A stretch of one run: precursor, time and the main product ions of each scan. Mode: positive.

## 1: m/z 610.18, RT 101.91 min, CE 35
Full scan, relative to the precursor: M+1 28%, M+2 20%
355.067 | 100 / 591.473 | 33 / 267.016 | 18 / 592.717 | 12 / 221.001 | 7 / 281.200 | 6 / 371.094 | 5 / 577.011 | 5 / 265.288 | 4 / 434.401 | 3

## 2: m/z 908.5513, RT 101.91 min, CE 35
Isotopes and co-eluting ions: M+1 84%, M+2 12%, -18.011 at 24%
891.298 | 100 / 787.499 | 56 / 477.127 | 50 / 505.110 | 47 / 847.109 | 32 / 353.047 | 32 / 678.646 | 28 / 551.319 | 19 / 373.161 | 19 / 329.179 | 19

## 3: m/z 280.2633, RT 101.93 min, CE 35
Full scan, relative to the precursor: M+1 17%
263.218 | 100 / 245.282 | 47 / 249.125 | 14 / 165.040 | 5 / 170.221 | 3 / 184.197 | 3 / 156.169 | 3 / 178.936 | 3 / 149.115 | 3 / 163.194 | 2

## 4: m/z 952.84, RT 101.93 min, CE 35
935.366 | 100 / 936.981 | 72 / 831.326 | 43 / 936.330 | 23 / 701.379 | 8 / 329.295 | 8 / 497.053 | 8 / 912.907 | 8 / 463.388 | 7 / 431.285 | 7

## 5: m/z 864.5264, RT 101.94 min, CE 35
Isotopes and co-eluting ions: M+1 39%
847.466 | 100 / 477.178 | 23 / 743.404 | 21 / 803.874 | 18 / 846.459 | 16 / 643.536 | 15 / 781.278 | 13 / 354.866 | 11 / 714.973 | 10 / 741.161 | 9

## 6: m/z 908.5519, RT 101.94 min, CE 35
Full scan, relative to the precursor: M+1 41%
891.214 | 100 / 787.251 | 65 / 329.238 | 28 / 873.373 | 14 / 838.779 | 10 / 847.255 | 10 / 431.190 | 6 / 339.231 | 6 / 625.486 | 6 / 397.211 | 5

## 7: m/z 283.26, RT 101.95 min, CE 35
265.131 | 100 / 247.216 | 39 / 115.006 | 20 / 224.916 | 9 / 163.130 | 8 / 121.037 | 7 / 123.049 | 6 / 134.990 | 6 / 237.179 | 5 / 129.028 | 4

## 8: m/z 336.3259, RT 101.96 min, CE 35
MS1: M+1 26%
319.316 | 100 / 301.273 | 30 / 318.046 | 7 / 189.084 | 6 / 175.050 | 6 / 212.214 | 5 / 266.200 | 5 / 207.156 | 4 / 240.120 | 4 / 184.146 | 4

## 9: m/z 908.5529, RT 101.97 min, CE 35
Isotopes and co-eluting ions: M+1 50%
891.720 | 100 / 891.108 | 67 / 787.265 | 45 / 697.404 | 36 / 477.128 | 24 / 743.502 | 20 / 283.225 | 18 / 352.953 | 15 / 806.487 | 13 / 517.547 | 11

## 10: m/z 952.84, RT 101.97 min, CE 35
936.938 | 100 / 935.300 | 74 / 431.027 | 20 / 764.650 | 17 / 396.979 | 14 / 433.210 | 12 / 891.461 | 11 / 358.959 | 11 / 831.528 | 10 / 589.747 | 8

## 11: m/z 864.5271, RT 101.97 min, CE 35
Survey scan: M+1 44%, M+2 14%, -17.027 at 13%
847.393 | 100 / 743.124 | 56 / 329.316 | 15 / 846.785 | 6 / 359.353 | 5 / 699.341 | 4 / 701.676 | 4 / 697.014 | 4 / 758.978 | 4 / 796.241 | 3

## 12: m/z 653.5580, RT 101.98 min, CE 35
636.658 | 100 / 637.445 | 66 / 383.259 | 50 / 600.489 | 32 / 401.183 | 25 / 384.302 | 24 / 443.408 | 20 / 402.432 | 19 / 635.635 | 18 / 371.199 | 17

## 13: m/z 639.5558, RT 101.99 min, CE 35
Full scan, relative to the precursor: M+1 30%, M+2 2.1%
621.600 | 100 / 611.462 | 55 / 371.285 | 51 / 389.307 | 44 / 368.869 | 12 / 407.006 | 12 / 582.421 | 11 / 620.888 | 9 / 607.391 | 9 / 391.025 | 9

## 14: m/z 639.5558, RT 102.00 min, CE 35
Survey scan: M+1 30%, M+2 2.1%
622.631 | 100 / 611.978 | 95 / 389.253 | 82 / 621.712 | 54 / 623.457 | 46 / 371.175 | 39 / 407.377 | 37 / 612.762 | 35 / 369.123 | 26 / 215.225 | 22

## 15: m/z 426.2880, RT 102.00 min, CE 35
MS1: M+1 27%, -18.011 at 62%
407.675 | 100 / 408.438 | 74 / 381.438 | 53 / 355.851 | 47 / 294.326 | 43 / 391.111 | 42 / 248.858 | 40 / 382.781 | 38 / 280.248 | 29 / 332.345 | 29

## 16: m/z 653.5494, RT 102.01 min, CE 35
635.624 | 100 / 541.677 | 31 / 605.642 | 29 / 443.437 | 27 / 389.367 | 27 / 383.456 | 24 / 375.381 | 23 / 568.984 | 23 / 600.322 | 23 / 607.541 | 21

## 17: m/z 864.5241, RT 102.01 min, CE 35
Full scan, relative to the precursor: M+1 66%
847.194 | 100 / 743.307 | 36 / 477.452 | 28 / 758.958 | 24 / 405.364 | 24 / 802.974 | 16 / 353.164 | 15 / 776.953 | 15 / 826.444 | 14 / 251.136 | 13

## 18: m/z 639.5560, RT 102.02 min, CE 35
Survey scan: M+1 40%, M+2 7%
621.524 | 100 / 611.484 | 75 / 389.249 | 43 / 371.260 | 26 / 369.434 | 13 / 373.271 | 9 / 203.078 | 6 / 590.282 | 6 / 204.875 | 6 / 359.235 | 6

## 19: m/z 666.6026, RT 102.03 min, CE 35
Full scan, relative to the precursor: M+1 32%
648.412 | 100 / 649.464 | 61 / 536.138 | 59 / 631.484 | 41 / 622.754 | 39 / 389.430 | 32 / 610.487 | 31 / 386.440 | 31 / 304.286 | 28 / 599.350 | 28

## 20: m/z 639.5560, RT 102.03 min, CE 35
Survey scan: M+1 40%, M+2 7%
621.509 | 100 / 622.545 | 79 / 611.585 | 54 / 389.205 | 48 / 612.498 | 40 / 371.285 | 36 / 372.308 | 20 / 623.493 | 16 / 390.142 | 16 / 369.181 | 13

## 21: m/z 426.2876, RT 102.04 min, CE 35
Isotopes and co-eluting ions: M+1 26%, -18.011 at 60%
407.824 | 100 / 394.885 | 21 / 409.419 | 19 / 312.961 | 18 / 297.213 | 17 / 391.195 | 14 / 317.945 | 10 / 223.092 | 8 / 357.336 | 8 / 356.188 | 8

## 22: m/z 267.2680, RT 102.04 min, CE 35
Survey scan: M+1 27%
249.264 | 100 / 165.118 | 11 / 109.056 | 11 / 97.014 | 11 / 179.134 | 8 / 137.085 | 7 / 153.066 | 7 / 110.944 | 7 / 185.001 | 6 / 123.001 | 6

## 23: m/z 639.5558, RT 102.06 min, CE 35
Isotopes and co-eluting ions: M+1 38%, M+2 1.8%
621.498 | 100 / 389.437 | 43 / 371.378 | 34 / 611.628 | 30 / 369.302 | 20 / 388.799 | 10 / 201.251 | 7 / 311.330 | 7 / 407.056 | 6 / 386.759 | 6

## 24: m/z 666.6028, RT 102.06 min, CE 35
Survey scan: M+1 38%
599.473 | 100 / 617.525 | 46 / 457.345 | 45 / 648.498 | 44 / 431.052 | 42 / 616.166 | 39 / 612.719 | 37 / 589.281 | 34 / 631.345 | 30 / 416.333 | 30

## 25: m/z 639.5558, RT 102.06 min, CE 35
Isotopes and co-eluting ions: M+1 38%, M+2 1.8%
389.285 | 100 / 621.527 | 96 / 622.597 | 92 / 371.385 | 71 / 612.605 | 66 / 611.493 | 63 / 369.399 | 28 / 623.386 | 20 / 408.302 | 19 / 390.316 | 16

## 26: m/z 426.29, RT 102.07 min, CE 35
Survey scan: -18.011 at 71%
408.142 | 100 / 357.205 | 83 / 409.318 | 53 / 292.330 | 49 / 379.674 | 39 / 313.154 | 35 / 390.391 | 24 / 223.151 | 20 / 219.203 | 19 / 134.847 | 12

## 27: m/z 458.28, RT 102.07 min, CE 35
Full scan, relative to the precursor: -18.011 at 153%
441.186 | 100 / 440.060 | 60 / 439.263 | 52 / 427.286 | 51 / 422.495 | 38 / 423.745 | 25 / 409.218 | 18 / 207.225 | 17 / 249.157 | 16 / 233.838 | 15

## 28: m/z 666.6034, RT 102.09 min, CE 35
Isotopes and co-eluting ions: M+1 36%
648.522 | 100 / 649.589 | 70 / 599.261 | 48 / 607.513 | 41 / 616.890 | 34 / 434.869 | 25 / 390.294 | 23 / 630.457 | 22 / 625.376 | 20 / 369.252 | 20

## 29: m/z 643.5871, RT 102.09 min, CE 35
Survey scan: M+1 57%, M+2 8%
626.481 | 100 / 625.488 | 91 / 434.002 | 57 / 313.236 | 34 / 598.365 | 33 / 287.003 | 31 / 608.199 | 31 / 301.804 | 30 / 572.981 | 30 / 611.992 | 28

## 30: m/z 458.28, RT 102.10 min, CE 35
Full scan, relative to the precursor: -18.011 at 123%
441.358 | 100 / 440.458 | 92 / 426.728 | 59 / 419.773 | 41 / 371.422 | 32 / 391.482 | 32 / 409.138 | 28 / 356.246 | 22 / 389.307 | 20 / 427.384 | 20

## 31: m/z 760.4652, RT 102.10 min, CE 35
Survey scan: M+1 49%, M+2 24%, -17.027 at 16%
743.312 | 100 / 639.365 | 24 / 373.190 | 7 / 699.414 | 7 / 611.417 | 4 / 656.300 | 4 / 551.137 | 4 / 567.381 | 3 / 401.269 | 3 / 549.019 | 3

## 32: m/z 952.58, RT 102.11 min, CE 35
935.966 | 100 / 935.030 | 43 / 431.058 | 20 / 937.024 | 10 / 697.639 | 9 / 891.266 | 6 / 684.470 | 6 / 701.711 | 6 / 432.228 | 5 / 477.416 | 5

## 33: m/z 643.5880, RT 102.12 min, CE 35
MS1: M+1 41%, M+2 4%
625.662 | 100 / 576.193 | 37 / 573.206 | 31 / 626.599 | 26 / 279.344 | 21 / 433.371 | 15 / 434.307 | 15 / 575.048 | 14 / 594.279 | 13 / 309.950 | 13

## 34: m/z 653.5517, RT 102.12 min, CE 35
635.469 | 100 / 541.398 | 24 / 401.211 | 21 / 355.414 | 17 / 636.087 | 16 / 599.489 | 15 / 552.006 | 13 / 451.548 | 13 / 425.417 | 11 / 336.306 | 11

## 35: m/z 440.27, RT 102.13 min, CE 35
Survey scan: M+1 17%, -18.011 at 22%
422.389 | 100 / 421.393 | 53 / 391.203 | 41 / 409.402 | 21 / 404.049 | 21 / 311.180 | 16 / 309.380 | 15 / 394.314 | 13 / 277.196 | 13 / 413.190 | 12

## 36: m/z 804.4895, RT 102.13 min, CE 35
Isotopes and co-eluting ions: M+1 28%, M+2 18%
787.483 | 100 / 786.850 | 19 / 683.273 | 17 / 312.994 | 14 / 638.448 | 10 / 755.548 | 9 / 785.645 | 9 / 621.726 | 9 / 491.897 | 8 / 757.840 | 7

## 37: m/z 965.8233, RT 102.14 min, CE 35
947.478 | 100 / 948.436 | 84 / 949.904 | 70 / 737.239 | 56 / 755.602 | 53 / 911.744 | 50 / 739.293 | 43 / 835.644 | 39 / 701.751 | 35 / 431.067 | 31

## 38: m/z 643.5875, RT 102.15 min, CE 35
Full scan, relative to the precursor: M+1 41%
625.803 | 100 / 615.592 | 64 / 433.076 | 39 / 375.331 | 37 / 612.224 | 26 / 525.553 | 24 / 374.297 | 21 / 577.705 | 19 / 554.753 | 18 / 573.448 | 17

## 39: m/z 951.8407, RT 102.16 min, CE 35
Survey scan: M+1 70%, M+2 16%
935.813 | 100 / 701.765 | 10 / 431.378 | 9 / 514.249 | 7 / 683.809 | 7 / 933.834 | 6 / 503.468 | 5 / 761.933 | 4 / 629.690 | 4 / 430.775 | 4

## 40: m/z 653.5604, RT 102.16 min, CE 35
635.590 | 100 / 583.233 | 26 / 389.350 | 18 / 383.241 | 16 / 599.528 | 10 / 443.454 | 10 / 469.304 | 10 / 431.504 | 10 / 401.220 | 10 / 403.283 | 9

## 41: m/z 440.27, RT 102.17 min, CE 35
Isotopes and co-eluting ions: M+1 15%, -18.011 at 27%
422.184 | 100 / 409.339 | 18 / 161.119 | 12 / 423.217 | 12 / 391.252 | 9 / 405.164 | 8 / 353.227 | 8 / 365.296 | 7 / 191.089 | 6 / 366.106 | 5

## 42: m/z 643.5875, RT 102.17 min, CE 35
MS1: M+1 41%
627.327 | 100 / 523.275 | 84 / 626.505 | 58 / 595.212 | 26 / 613.367 | 21 / 609.390 | 15 / 419.415 | 14 / 435.239 | 12 / 282.149 | 8 / 369.329 | 7

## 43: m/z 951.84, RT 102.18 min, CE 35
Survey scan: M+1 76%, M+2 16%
935.826 | 100 / 697.315 | 10 / 431.024 | 7 / 769.130 | 7 / 283.170 | 5 / 474.108 | 4 / 447.233 | 2 / 861.720 | 2

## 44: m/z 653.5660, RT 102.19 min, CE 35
635.620 | 100 / 214.975 | 17 / 368.720 | 14 / 592.773 | 13 / 383.330 | 10 / 425.374 | 9 / 618.501 | 8 / 300.072 | 8 / 389.155 | 7 / 599.717 | 7

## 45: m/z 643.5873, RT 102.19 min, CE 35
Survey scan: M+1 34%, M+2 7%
626.922 | 100 / 627.528 | 42 / 523.295 | 37 / 608.974 | 25 / 609.731 | 25 / 613.239 | 19 / 462.515 | 17 / 585.578 | 15 / 473.500 | 14 / 388.107 | 11

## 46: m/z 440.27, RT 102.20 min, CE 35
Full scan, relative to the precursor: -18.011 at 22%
422.311 | 100 / 409.456 | 50 / 421.489 | 45 / 390.989 | 32 / 390.236 | 21 / 404.403 | 19 / 403.145 | 17 / 346.209 | 15 / 267.182 | 13 / 345.101 | 13

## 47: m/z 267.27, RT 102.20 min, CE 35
249.235 | 100 / 151.038 | 18 / 123.010 | 17 / 109.054 | 15 / 111.017 | 14 / 136.992 | 13 / 193.090 | 9 / 94.901 | 8 / 178.951 | 7 / 164.911 | 6

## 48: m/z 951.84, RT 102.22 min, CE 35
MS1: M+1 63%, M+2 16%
935.973 | 100 / 685.313 | 21 / 933.627 | 15 / 809.837 | 12 / 882.805 | 11 / 472.067 | 6 / 715.569 | 5 / 845.389 | 5 / 762.290 | 5 / 449.273 | 5

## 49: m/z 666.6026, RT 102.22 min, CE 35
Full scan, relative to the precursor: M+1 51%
649.564 | 100 / 573.325 | 51 / 636.509 | 24 / 625.640 | 22 / 575.042 | 18 / 621.682 | 18 / 609.689 | 18 / 618.362 | 15 / 597.529 | 11 / 389.219 | 10

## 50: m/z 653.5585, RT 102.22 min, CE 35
635.408 | 100 / 383.366 | 61 / 599.680 | 49 / 355.184 | 35 / 425.451 | 30 / 485.406 | 29 / 443.531 | 29 / 402.339 | 22 / 618.363 | 21 / 200.871 | 20

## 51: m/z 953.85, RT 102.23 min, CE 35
936.133 | 100 / 937.752 | 63 / 918.540 | 41 / 356.698 | 39 / 675.671 | 28 / 746.845 | 27 / 758.851 | 23 / 895.409 | 23 / 910.729 | 19 / 327.349 | 18

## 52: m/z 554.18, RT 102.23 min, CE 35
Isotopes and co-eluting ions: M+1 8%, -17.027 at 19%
537.270 | 100 / 371.088 | 46 / 523.248 | 27 / 221.098 | 23 / 315.269 | 21 / 536.282 | 21 / 426.239 | 18 / 207.070 | 16 / 525.559 | 16 / 456.669 | 15

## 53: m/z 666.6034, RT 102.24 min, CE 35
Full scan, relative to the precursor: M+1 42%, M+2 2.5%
649.589 | 100 / 625.683 | 30 / 607.610 | 18 / 570.162 | 18 / 413.139 | 17 / 631.461 | 17 / 626.432 | 14 / 523.617 | 14 / 639.714 | 13 / 389.124 | 12

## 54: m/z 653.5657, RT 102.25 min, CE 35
635.653 | 100 / 401.204 | 29 / 383.435 | 24 / 389.368 | 17 / 583.567 | 13 / 443.511 | 13 / 406.769 | 9 / 599.538 | 8 / 327.072 | 8 / 637.792 | 8

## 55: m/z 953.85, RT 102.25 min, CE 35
937.891 | 100 / 936.850 | 58 / 935.308 | 26 / 831.542 | 20 / 936.078 | 19 / 697.631 | 18 / 832.552 | 16 / 583.385 | 15 / 903.883 | 15 / 375.303 | 14

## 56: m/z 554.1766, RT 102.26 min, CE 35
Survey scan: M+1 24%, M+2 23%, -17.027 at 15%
537.292 | 100 / 535.442 | 27 / 536.318 | 26 / 523.366 | 16 / 419.215 | 15 / 286.911 | 15 / 465.240 | 10 / 518.709 | 9 / 522.412 | 8 / 345.001 | 7

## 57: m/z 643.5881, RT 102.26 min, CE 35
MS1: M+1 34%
523.088 | 100 / 627.168 | 70 / 626.500 | 35 / 595.325 | 16 / 356.993 | 14 / 489.391 | 14 / 226.046 | 13 / 556.543 | 13 / 434.497 | 12 / 588.533 | 11

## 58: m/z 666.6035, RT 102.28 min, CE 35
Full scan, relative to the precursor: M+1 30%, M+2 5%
625.675 | 100 / 649.682 | 94 / 597.177 | 49 / 469.748 | 47 / 417.417 | 43 / 447.433 | 43 / 632.127 | 40 / 484.158 | 34 / 544.649 | 34 / 399.476 | 31

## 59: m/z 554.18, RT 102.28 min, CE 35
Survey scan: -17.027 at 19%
537.169 | 100 / 523.205 | 36 / 536.386 | 26 / 535.141 | 26 / 327.288 | 13 / 287.171 | 12 / 371.289 | 9 / 505.423 | 8 / 419.349 | 7 / 242.857 | 5

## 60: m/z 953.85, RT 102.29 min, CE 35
936.154 | 100 / 936.903 | 85 / 937.808 | 82 / 668.549 | 34 / 543.021 | 20 / 910.079 | 15 / 701.875 | 14 / 433.148 | 13 / 832.259 | 11 / 891.708 | 10

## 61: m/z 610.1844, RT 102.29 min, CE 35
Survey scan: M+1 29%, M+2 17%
355.237 | 100 / 463.454 | 26 / 464.779 | 26 / 591.835 | 19 / 265.058 | 16 / 267.063 | 14 / 349.250 | 12 / 451.371 | 11 / 577.308 | 11 / 281.241 | 11

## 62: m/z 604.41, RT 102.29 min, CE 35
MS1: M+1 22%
441.374 | 100 / 586.890 | 46 / 569.401 | 15 / 331.186 | 14 / 585.793 | 13 / 568.693 | 9 / 458.958 | 9 / 554.937 | 6 / 546.126 | 6 / 269.335 | 6

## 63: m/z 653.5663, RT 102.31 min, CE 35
635.605 | 100 / 383.437 | 54 / 401.344 | 29 / 599.640 | 27 / 389.341 | 26 / 425.365 | 19 / 443.453 | 13 / 327.070 | 13 / 583.533 | 12 / 407.655 | 10

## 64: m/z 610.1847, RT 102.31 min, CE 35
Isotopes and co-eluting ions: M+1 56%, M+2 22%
355.187 | 100 / 591.689 | 23 / 592.585 | 20 / 590.941 | 12 / 463.481 | 9 / 561.251 | 9 / 281.343 | 7 / 203.181 | 6 / 371.044 | 6 / 267.116 | 6

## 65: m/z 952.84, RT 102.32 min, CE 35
936.954 | 100 / 935.385 | 83 / 831.373 | 41 / 329.103 | 6 / 431.205 | 6 / 449.114 | 6 / 609.404 | 5 / 477.373 | 5 / 697.305 | 4 / 419.440 | 4

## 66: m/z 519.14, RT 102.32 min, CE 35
281.149 | 100 / 502.985 | 78 / 500.671 | 15 / 458.764 | 12 / 415.041 | 9 / 469.956 | 9 / 487.503 | 7 / 463.067 | 5 / 451.073 | 4 / 194.947 | 4

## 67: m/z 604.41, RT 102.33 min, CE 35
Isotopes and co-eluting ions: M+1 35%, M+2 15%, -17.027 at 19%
441.439 | 100 / 586.956 | 58 / 568.426 | 39 / 331.206 | 20 / 458.668 | 13 / 555.550 | 12 / 541.523 | 12 / 532.950 | 11 / 305.133 | 10 / 573.144 | 9

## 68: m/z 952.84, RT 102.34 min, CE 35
936.870 | 100 / 935.303 | 57 / 831.266 | 27 / 743.453 | 12 / 432.274 | 11 / 430.946 | 10 / 727.282 | 9 / 477.551 | 8 / 729.405 | 8 / 433.122 | 8

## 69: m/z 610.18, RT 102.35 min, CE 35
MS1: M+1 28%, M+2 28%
355.149 | 100 / 591.595 | 28 / 267.124 | 14 / 592.707 | 11 / 281.234 | 7 / 463.393 | 7 / 371.117 | 5 / 327.320 | 4 / 415.220 | 3 / 535.476 | 2

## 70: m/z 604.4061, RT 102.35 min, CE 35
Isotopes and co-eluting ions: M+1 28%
441.378 | 100 / 586.526 | 46 / 587.231 | 43 / 569.413 | 22 / 331.287 | 21 / 554.662 | 17 / 327.302 | 17 / 585.599 | 14 / 301.310 | 12 / 573.382 | 10

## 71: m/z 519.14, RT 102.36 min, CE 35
502.964 | 100 / 281.187 | 59 / 501.306 | 35 / 298.969 | 12 / 500.443 | 11 / 487.108 | 10 / 469.194 | 10 / 410.703 | 10 / 450.929 | 7 / 249.175 | 5

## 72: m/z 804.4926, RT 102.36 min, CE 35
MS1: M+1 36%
787.277 | 100 / 417.281 | 8 / 683.323 | 8 / 758.007 | 7 / 744.558 | 7 / 767.894 | 7 / 732.637 | 6 / 655.363 | 6 / 485.318 | 5 / 743.244 | 5

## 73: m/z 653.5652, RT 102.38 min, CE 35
383.373 | 100 / 635.595 | 67 / 604.603 | 50 / 599.612 | 37 / 401.171 | 37 / 355.349 | 32 / 622.271 | 30 / 501.275 | 24 / 293.334 | 23 / 573.629 | 21

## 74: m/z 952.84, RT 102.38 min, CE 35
936.863 | 100 / 935.442 | 75 / 831.197 | 22 / 698.681 | 20 / 891.375 | 14 / 329.052 | 11 / 916.083 | 10 / 655.097 | 10 / 787.639 | 9 / 697.422 | 9

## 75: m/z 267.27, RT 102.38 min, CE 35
249.112 | 100 / 95.043 | 27 / 136.981 | 21 / 151.059 | 17 / 251.234 | 17 / 109.009 | 16 / 96.909 | 15 / 123.124 | 13 / 111.127 | 11 / 226.071 | 8

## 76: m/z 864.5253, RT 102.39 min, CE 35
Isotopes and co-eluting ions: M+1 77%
847.344 | 100 / 743.311 | 50 / 845.675 | 8 / 814.913 | 7 / 796.916 | 7 / 309.061 | 4 / 653.239 | 4 / 800.837 | 4 / 829.498 | 4 / 715.426 | 4

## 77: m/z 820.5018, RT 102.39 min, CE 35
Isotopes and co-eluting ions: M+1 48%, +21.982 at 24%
803.114 | 100 / 699.442 | 71 / 803.768 | 28 / 329.406 | 23 / 697.317 | 13 / 309.354 | 10 / 757.737 | 9 / 415.471 | 7 / 689.809 | 7 / 728.772 | 6

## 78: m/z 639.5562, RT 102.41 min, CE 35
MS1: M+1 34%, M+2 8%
621.544 | 100 / 369.408 | 93 / 622.257 | 52 / 407.205 | 49 / 389.405 | 40 / 371.181 | 38 / 478.781 | 31 / 603.442 | 28 / 611.455 | 24 / 477.131 | 18

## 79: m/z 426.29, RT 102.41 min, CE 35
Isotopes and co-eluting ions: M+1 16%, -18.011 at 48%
408.240 | 100 / 395.097 | 51 / 391.293 | 42 / 409.034 | 35 / 367.162 | 30 / 380.391 | 22 / 218.954 | 22 / 281.056 | 22 / 381.324 | 19 / 346.151 | 17

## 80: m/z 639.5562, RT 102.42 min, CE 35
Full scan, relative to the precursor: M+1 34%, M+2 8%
622.575 | 100 / 591.340 | 66 / 621.398 | 57 / 611.938 | 34 / 369.317 | 30 / 374.115 | 18 / 468.367 | 17 / 259.193 | 17 / 590.033 | 15 / 608.949 | 14

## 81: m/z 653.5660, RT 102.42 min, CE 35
636.890 | 100 / 604.699 | 67 / 384.195 | 67 / 328.218 | 48 / 636.202 | 41 / 313.310 | 32 / 637.491 | 30 / 306.040 | 30 / 513.337 | 30 / 619.134 | 29

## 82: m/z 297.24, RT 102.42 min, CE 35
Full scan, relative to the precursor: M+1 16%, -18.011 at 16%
279.235 | 100 / 210.951 | 16 / 239.174 | 12 / 255.150 | 8 / 197.242 | 5 / 280.049 | 2 / 261.223 | 2

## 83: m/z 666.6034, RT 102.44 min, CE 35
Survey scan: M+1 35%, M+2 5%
648.220 | 100 / 635.454 | 92 / 649.132 | 69 / 609.981 | 56 / 577.095 | 53 / 620.265 | 50 / 473.486 | 46 / 630.364 | 41 / 283.079 | 34 / 599.056 | 34

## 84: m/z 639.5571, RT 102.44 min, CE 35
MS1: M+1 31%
621.580 | 100 / 389.479 | 82 / 582.609 | 44 / 563.071 | 24 / 430.152 | 23 / 469.159 | 19 / 373.242 | 17 / 525.489 | 15 / 387.012 | 13 / 620.801 | 13

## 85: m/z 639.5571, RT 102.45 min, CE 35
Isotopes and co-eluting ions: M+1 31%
622.574 | 100 / 389.214 | 44 / 407.915 | 33 / 406.991 | 29 / 605.236 | 22 / 390.018 | 21 / 499.553 | 21 / 460.390 | 19 / 371.258 | 19 / 535.672 | 19

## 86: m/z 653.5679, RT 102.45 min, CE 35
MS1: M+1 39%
636.509 | 100 / 383.250 | 45 / 637.593 | 45 / 605.561 | 41 / 623.165 | 23 / 369.430 | 22 / 273.106 | 17 / 626.961 | 16 / 402.175 | 16 / 472.112 | 14

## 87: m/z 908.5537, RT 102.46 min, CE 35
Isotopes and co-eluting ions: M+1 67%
891.385 | 100 / 787.318 | 34 / 889.889 | 10 / 329.267 | 10 / 373.332 | 10 / 838.697 | 10 / 760.242 | 7 / 622.449 | 6 / 531.206 | 5 / 847.430 | 5

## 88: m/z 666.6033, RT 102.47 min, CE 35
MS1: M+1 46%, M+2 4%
648.353 | 100 / 617.608 | 59 / 649.152 | 56 / 554.469 | 49 / 481.233 | 40 / 616.932 | 34 / 567.737 | 30 / 599.397 | 28 / 610.207 | 27 / 630.345 | 25

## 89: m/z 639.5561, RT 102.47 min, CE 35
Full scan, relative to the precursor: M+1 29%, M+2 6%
621.609 | 100 / 389.410 | 79 / 407.221 | 27 / 369.436 | 23 / 523.082 | 17 / 622.531 | 12 / 338.339 | 11 / 523.766 | 11 / 568.640 | 10 / 430.172 | 9

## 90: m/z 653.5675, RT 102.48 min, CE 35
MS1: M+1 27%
637.274 | 100 / 636.192 | 45 / 384.164 | 34 / 605.511 | 30 / 383.015 | 30 / 443.131 | 23 / 365.953 | 22 / 576.584 | 19 / 439.252 | 15 / 303.258 | 13

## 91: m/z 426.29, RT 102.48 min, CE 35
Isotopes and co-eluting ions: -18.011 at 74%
408.110 | 100 / 409.179 | 31 / 395.328 | 24 / 253.255 | 18 / 380.268 | 13 / 390.209 | 12 / 342.000 | 9 / 391.088 | 9 / 336.143 | 9 / 363.368 | 8

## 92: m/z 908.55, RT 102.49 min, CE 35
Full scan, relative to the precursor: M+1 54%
891.327 | 100 / 787.522 | 28 / 818.897 | 15 / 803.424 | 11 / 576.944 | 11 / 853.647 | 8 / 848.814 | 8 / 892.947 | 6 / 847.476 | 5 / 891.931 | 5

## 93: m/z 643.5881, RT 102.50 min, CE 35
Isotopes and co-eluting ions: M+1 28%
626.438 | 100 / 282.290 | 74 / 594.586 | 54 / 625.423 | 48 / 612.416 | 36 / 288.043 | 24 / 242.953 | 22 / 509.547 | 21 / 552.568 | 15 / 545.819 | 15

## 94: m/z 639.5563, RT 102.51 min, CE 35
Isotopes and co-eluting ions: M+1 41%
621.618 | 100 / 389.232 | 100 / 622.373 | 99 / 623.354 | 74 / 591.545 | 49 / 407.071 | 35 / 390.334 | 31 / 249.139 | 25 / 371.448 | 22 / 590.774 | 22

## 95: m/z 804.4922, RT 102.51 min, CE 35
787.437 | 100 / 373.433 | 15 / 683.293 | 14 / 655.090 | 12 / 383.367 | 11 / 329.309 | 8 / 748.515 | 8 / 700.737 | 8 / 263.130 | 7 / 785.376 | 7

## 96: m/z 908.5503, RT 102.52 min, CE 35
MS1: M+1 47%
891.283 | 100 / 598.417 | 13 / 683.419 | 8 / 696.803 | 7 / 787.486 | 7 / 873.587 | 7 / 890.031 | 6 / 477.186 | 6 / 743.350 | 5 / 544.913 | 4

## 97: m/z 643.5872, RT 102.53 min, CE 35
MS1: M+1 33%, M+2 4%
626.228 | 100 / 625.148 | 79 / 503.782 | 20 / 598.235 | 18 / 492.164 | 15 / 611.576 | 15 / 428.438 | 13 / 541.374 | 13 / 420.474 | 13 / 486.017 | 13

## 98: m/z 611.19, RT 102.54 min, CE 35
355.075 | 100 / 356.115 | 45 / 592.556 | 20 / 267.124 | 16 / 593.460 | 12 / 371.120 | 10 / 221.127 | 9 / 285.086 | 8 / 281.109 | 7 / 579.536 | 6

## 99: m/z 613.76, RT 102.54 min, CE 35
357.200 | 100 / 595.634 | 82 / 582.655 | 66 / 358.298 | 59 / 359.150 | 59 / 355.102 | 36 / 596.678 | 31 / 436.528 | 24 / 477.394 | 23 / 356.012 | 23

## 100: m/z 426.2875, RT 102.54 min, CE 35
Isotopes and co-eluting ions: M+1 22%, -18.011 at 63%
409.086 | 100 / 408.171 | 63 / 376.843 | 33 / 285.199 | 22 / 333.815 | 17 / 390.699 | 17 / 306.172 | 16 / 380.231 | 16 / 280.127 | 13 / 355.828 | 13

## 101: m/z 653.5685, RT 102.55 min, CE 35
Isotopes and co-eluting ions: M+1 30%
637.342 | 100 / 636.628 | 42 / 389.809 | 40 / 527.567 | 29 / 471.547 | 27 / 616.833 | 25 / 605.115 | 20 / 472.534 | 20 / 562.679 | 20 / 305.080 | 19

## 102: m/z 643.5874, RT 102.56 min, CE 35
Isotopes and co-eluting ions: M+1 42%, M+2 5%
625.375 | 100 / 612.189 | 55 / 433.896 | 32 / 626.226 | 27 / 594.447 | 26 / 573.133 | 21 / 607.199 | 21 / 287.302 | 14 / 451.263 | 14 / 576.407 | 13

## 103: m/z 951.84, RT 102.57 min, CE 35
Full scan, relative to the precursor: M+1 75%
935.794 | 100 / 430.985 | 9 / 824.311 | 9 / 697.329 | 9 / 744.216 | 7 / 847.755 | 6 / 527.644 | 5 / 884.309 | 5 / 701.128 | 5 / 743.380 | 4

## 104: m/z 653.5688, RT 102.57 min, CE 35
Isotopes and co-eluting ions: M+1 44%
637.333 | 100 / 636.302 | 78 / 587.262 | 24 / 471.284 | 15 / 371.451 | 14 / 373.345 | 13 / 600.615 | 12 / 390.321 | 12 / 537.167 | 12 / 623.313 | 12

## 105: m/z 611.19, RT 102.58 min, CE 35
355.087 | 100 / 356.139 | 39 / 267.111 | 13 / 592.593 | 11 / 281.076 | 9 / 593.453 | 7 / 561.287 | 5 / 221.123 | 4 / 415.124 | 4 / 575.413 | 3

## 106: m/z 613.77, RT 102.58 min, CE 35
357.285 | 100 / 596.301 | 78 / 356.156 | 64 / 358.121 | 54 / 564.359 | 31 / 359.141 | 21 / 355.069 | 18 / 269.155 | 17 / 582.153 | 17 / 468.348 | 16

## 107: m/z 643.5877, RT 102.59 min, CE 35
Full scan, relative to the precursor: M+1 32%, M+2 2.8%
627.296 | 100 / 523.131 | 74 / 626.639 | 56 / 594.916 | 15 / 485.687 | 11 / 325.306 | 11 / 395.458 | 10 / 559.434 | 9 / 297.250 | 9 / 588.846 | 9

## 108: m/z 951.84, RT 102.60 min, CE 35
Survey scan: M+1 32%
935.969 | 100 / 475.108 | 9 / 917.586 | 8 / 916.882 | 7 / 431.144 | 7 / 821.734 | 7 / 697.704 | 6 / 488.798 | 6 / 471.681 | 6 / 433.283 | 5

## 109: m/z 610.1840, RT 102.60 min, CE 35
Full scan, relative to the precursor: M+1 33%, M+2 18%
356.096 | 100 / 355.089 | 64 / 267.024 | 33 / 281.182 | 18 / 221.127 | 12 / 373.889 | 12 / 478.483 | 11 / 370.969 | 10 / 561.169 | 9 / 328.378 | 8

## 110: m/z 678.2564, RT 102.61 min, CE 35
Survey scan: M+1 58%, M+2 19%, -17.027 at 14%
661.228 | 100 / 588.965 | 7 / 660.460 | 7 / 473.439 | 5 / 621.640 | 5 / 659.635 | 5 / 593.417 | 4 / 516.758 | 2

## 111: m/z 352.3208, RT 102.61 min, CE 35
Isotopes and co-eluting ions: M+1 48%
335.368 | 100 / 122.830 | 3 / 207.080 | 2 / 343.359 | 2

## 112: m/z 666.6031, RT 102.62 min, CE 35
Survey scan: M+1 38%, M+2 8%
649.676 | 100 / 597.010 | 69 / 626.315 | 65 / 601.758 | 51 / 636.482 | 43 / 337.374 | 42 / 605.829 | 41 / 650.758 | 39 / 631.783 | 31 / 297.078 | 31

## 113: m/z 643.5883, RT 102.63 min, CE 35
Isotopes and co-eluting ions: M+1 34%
627.229 | 100 / 613.080 | 40 / 523.295 | 38 / 595.684 | 36 / 626.372 | 31 / 413.787 | 29 / 559.223 | 28 / 419.495 | 27 / 591.634 | 24 / 493.293 | 16

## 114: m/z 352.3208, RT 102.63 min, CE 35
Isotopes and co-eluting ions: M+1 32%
334.806 | 100 / 317.177 | 28 / 299.241 | 11 / 136.962 | 11 / 150.818 | 7 / 209.044 | 7 / 168.155 | 6 / 210.000 | 4 / 289.135 | 4 / 226.185 | 3

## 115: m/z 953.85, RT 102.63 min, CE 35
937.532 | 100 / 936.282 | 74 / 938.169 | 51 / 832.202 | 35 / 351.101 | 21 / 568.481 | 19 / 783.762 | 18 / 731.320 | 18 / 829.957 | 17 / 727.743 | 15

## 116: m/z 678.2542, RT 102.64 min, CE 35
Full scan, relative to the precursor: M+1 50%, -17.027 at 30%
661.247 | 100 / 660.643 | 35 / 589.194 | 4 / 642.210 | 4 / 369.299 | 3 / 647.408 | 2

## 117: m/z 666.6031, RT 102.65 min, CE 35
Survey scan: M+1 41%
649.585 | 100 / 621.543 | 42 / 650.625 | 31 / 622.237 | 23 / 642.645 | 23 / 605.335 | 21 / 417.306 | 14 / 618.660 | 13 / 337.065 | 13 / 558.520 | 9

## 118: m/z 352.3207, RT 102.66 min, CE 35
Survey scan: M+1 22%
335.334 | 100 / 334.700 | 13 / 317.221 | 6

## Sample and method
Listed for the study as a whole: food metagenome, blank sample
Mass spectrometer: LTQ-FT (Thermo Fisher Scientific)
Sample: food: Lactic acid bacteria beverages; organism: food metagenome
Data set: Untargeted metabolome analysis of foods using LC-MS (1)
